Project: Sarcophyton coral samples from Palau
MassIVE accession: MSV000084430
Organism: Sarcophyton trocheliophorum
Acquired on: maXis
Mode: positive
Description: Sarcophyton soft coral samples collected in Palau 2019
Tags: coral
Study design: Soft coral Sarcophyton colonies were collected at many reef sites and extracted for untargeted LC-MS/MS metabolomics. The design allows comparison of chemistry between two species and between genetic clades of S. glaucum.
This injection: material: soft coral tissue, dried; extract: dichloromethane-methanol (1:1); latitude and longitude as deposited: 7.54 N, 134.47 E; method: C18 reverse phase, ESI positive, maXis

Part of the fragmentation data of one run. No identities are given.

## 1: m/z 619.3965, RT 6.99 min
313.2026[100]
342.2053[84]
619.3964[84]
343.2130[65]
540.0027[64]
341.1969[45]
299.1860[41]
314.2069[35]
283.1545[34]
255.1572[26]
477.9839[25]
558.0142[25]
299.1502[21]
301.1645[21]
300.1567[20]
393.9638[15]
247.1144[14]
344.2176[14]
325.2016[14]
284.1592[12]
455.9816[11]
475.9876[11]
327.1844[11]
246.1067[10]
312.1928[9]
191.0842[9]
189.0673[9]
285.1322[9]
257.1366[9]
161.0706[9]
175.0867[8]
300.1859[8]
413.9692[8]
259.1520[8]
415.9647[8]
217.1015[7]

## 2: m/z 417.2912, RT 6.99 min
399.2800[100]
354.3267[65]
331.2043[37]
336.3148[35]
400.2823[26]
313.1903[23]
295.1796[20]
417.2861[12]
355.3322[12]
136.9739[12]
119.0568[10]
95.0534[10]
108.0176[9]
337.3164[8]
415.2799[8]
415.2446[6]
415.3082[5]
109.0695[5]
377.2932[5]
90.0040[5]
273.1251[4]
358.2337[4]
151.0489[4]
343.1817[4]
231.1395[4]
357.1924[4]
373.1924[4]
117.0402[4]
120.0613[3]
297.1890[3]
332.1941[3]
333.2050[3]
301.1618[3]
357.2308[3]
115.0555[3]

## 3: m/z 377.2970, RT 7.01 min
377.2962[100]
123.0521[86]
321.2315[66]
179.1212[44]
322.2347[14]
359.2849[11]
109.0343[10]
135.0538[8]
137.0700[8]
124.0555[7]
121.0727[7]
95.0531[7]
303.2204[6]
133.0743[5]
149.0714[5]
107.0544[5]
180.1260[4]
335.2464[4]
119.0571[4]
111.0500[4]
93.0375[4]
147.0920[3]
159.0930[3]
165.1047[3]
161.1095[3]
109.0711[3]
81.0354[3]
135.0892[3]
105.0402[3]
123.0877[3]
311.1778[3]
149.1053[2]
261.2078[2]
317.2711[2]
83.0507[2]
193.1378[2]

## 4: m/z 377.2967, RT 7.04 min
377.2966[100]
123.0516[85]
321.2321[75]
179.1213[68]
311.1779[19]
322.2347[14]
359.2853[11]
293.1665[10]
109.0345[9]
329.1881[9]
180.1241[8]
137.0699[6]
124.0564[6]
135.0537[6]
161.1085[6]
111.0510[5]
121.0727[5]
109.0701[5]
107.0565[5]
95.0537[5]
303.2186[5]
335.2468[4]
133.0727[4]
135.0899[4]
311.3020[4]
193.1381[4]
147.0934[4]
83.0524[4]
175.1270[4]
360.2885[4]
119.0555[4]
165.1042[3]
105.0382[3]
81.0360[3]
331.2909[3]
261.2045[3]

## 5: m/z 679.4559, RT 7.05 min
343.2142[100]
679.4561[97]
359.2098[90]
677.4410[88]
341.1993[68]
375.2041[55]
342.2053[40]
357.1948[38]
333.1573[35]
360.2143[32]
317.1607[27]
373.1903[26]
619.3962[24]
344.2192[22]
361.2247[22]
621.4095[20]
358.1986[17]
301.1638[17]
676.4296[15]
617.3857[14]
299.1490[13]
661.4483[13]
377.2190[12]
327.2207[11]
327.1833[11]
345.1933[11]
191.0857[11]
175.0881[11]
325.2034[10]
659.4248[10]
620.4058[10]
204.0906[10]
315.1787[10]
374.1960[10]
318.1633[10]
251.1061[9]

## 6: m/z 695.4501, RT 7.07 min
359.2099[100]
343.2142[84]
317.1601[56]
375.2048[51]
357.1953[51]
341.1984[43]
315.1472[32]
695.4490[32]
343.1783[30]
301.1661[30]
191.0860[27]
360.2143[26]
344.2172[23]
358.1994[22]
693.4421[21]
635.3947[21]
315.1779[20]
345.1968[19]
231.1178[18]
247.1142[18]
342.2043[17]
373.1902[17]
391.2048[14]
273.1335[13]
299.1474[13]
175.0887[12]
333.1577[12]
361.2220[12]
327.2160[12]
349.1539[12]
259.1174[11]
389.1858[11]
376.2086[11]
313.1646[11]
327.1844[11]
329.1985[11]

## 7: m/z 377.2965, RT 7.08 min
179.1219[100]
377.2955[64]
321.2317[28]
123.0520[27]
180.1233[12]
359.2863[9]
133.0730[8]
193.1393[6]
147.0896[6]
322.2350[5]
109.0350[5]
124.0569[5]
137.0695[4]
135.0524[4]
161.1071[4]
81.0349[4]
135.0907[4]
303.2190[4]
375.2013[3]
149.0710[3]
109.0710[3]
95.0508[3]
119.0563[3]
149.1086[3]
151.0845[3]
125.0688[3]
331.2827[3]
145.0740[3]
225.1438[3]
375.1697[3]
107.0543[3]
317.2740[2]
319.1413[2]
197.1128[2]
299.1869[2]
335.2500[2]

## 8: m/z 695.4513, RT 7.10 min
359.2094[100]
343.2142[85]
357.1962[72]
341.1989[49]
358.2002[46]
343.1778[46]
317.1608[40]
329.1987[39]
259.1152[38]
635.3905[37]
375.2041[34]
315.1452[27]
342.2053[27]
360.2146[27]
301.1660[26]
695.4526[25]
191.0830[22]
231.1185[20]
204.0924[19]
299.1500[19]
175.0869[18]
693.4553[17]
315.1814[15]
636.4001[15]
344.2175[15]
373.1902[14]
345.1935[14]
333.1590[12]
361.2237[11]
637.4033[11]
389.1846[10]
344.1849[10]
318.1650[9]
331.1745[9]
376.2091[8]
300.1561[8]

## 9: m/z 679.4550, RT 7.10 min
343.2142[100]
359.2096[97]
619.3963[92]
679.4540[80]
342.2061[61]
677.4424[48]
341.1992[42]
620.4019[39]
357.1942[32]
317.1624[32]
344.2172[22]
375.2060[21]
360.2177[19]
353.2581[17]
175.0877[16]
204.0932[14]
373.1919[14]
661.4432[14]
333.1550[13]
327.1843[13]
621.4028[13]
301.1640[13]
361.2260[12]
313.1672[11]
377.2203[9]
231.1183[9]
676.4416[8]
315.1794[8]
259.1184[8]
399.2451[8]
327.2170[8]
191.0840[8]
325.2017[7]
299.1865[7]
299.1504[7]
190.0750[7]

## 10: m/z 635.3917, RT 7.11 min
341.1985[100]
315.1461[41]
635.3902[36]
343.2151[25]
342.2025[22]
633.4519[19]
300.1562[19]
359.2114[17]
633.3911[17]
301.1635[17]
299.1485[14]
327.2214[13]
317.1598[13]
316.1486[11]
257.1377[10]
331.1771[9]
191.0482[9]
285.1337[9]
231.1177[9]
175.0881[9]
315.1821[9]
603.3664[9]
283.1542[8]
325.2047[8]
357.1952[8]
409.2634[8]
344.2181[8]
577.3560[7]
326.2083[7]
229.1033[7]
287.1157[7]
327.1854[6]
343.1807[6]
159.0920[6]
311.1833[6]
302.1731[6]

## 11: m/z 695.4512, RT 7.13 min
343.2146[100]
359.2112[85]
317.1600[56]
357.1940[53]
375.2055[52]
367.1862[51]
315.1437[50]
341.1989[50]
358.2020[39]
301.1653[33]
695.4480[30]
343.1817[30]
342.2048[29]
360.2134[29]
693.4401[28]
635.3898[24]
333.1566[23]
315.1840[21]
344.2162[20]
231.1177[19]
299.1479[18]
373.1911[16]
636.3941[15]
247.1148[14]
329.1967[14]
391.2049[14]
233.0973[13]
637.4046[13]
349.1501[13]
368.1860[13]
191.0480[13]
376.2084[12]
259.1140[12]
175.0857[12]
191.0838[12]
327.1837[12]

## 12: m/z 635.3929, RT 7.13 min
341.1985[100]
315.1457[60]
343.2132[29]
635.3930[29]
359.2093[25]
317.1608[21]
342.2030[21]
409.2668[17]
299.1495[16]
301.1641[16]
327.2185[13]
315.1813[11]
300.1540[11]
633.4072[11]
316.1493[11]
357.1942[10]
285.1315[10]
243.1193[10]
326.2096[9]
231.1190[8]
632.4720[8]
325.2010[8]
617.3873[8]
175.0867[7]
343.1791[7]
147.0897[6]
191.0451[6]
327.1821[6]
577.3441[6]
333.1550[6]
328.2194[6]
344.2225[6]
159.0910[6]
302.1698[5]
257.1360[5]
329.1606[5]
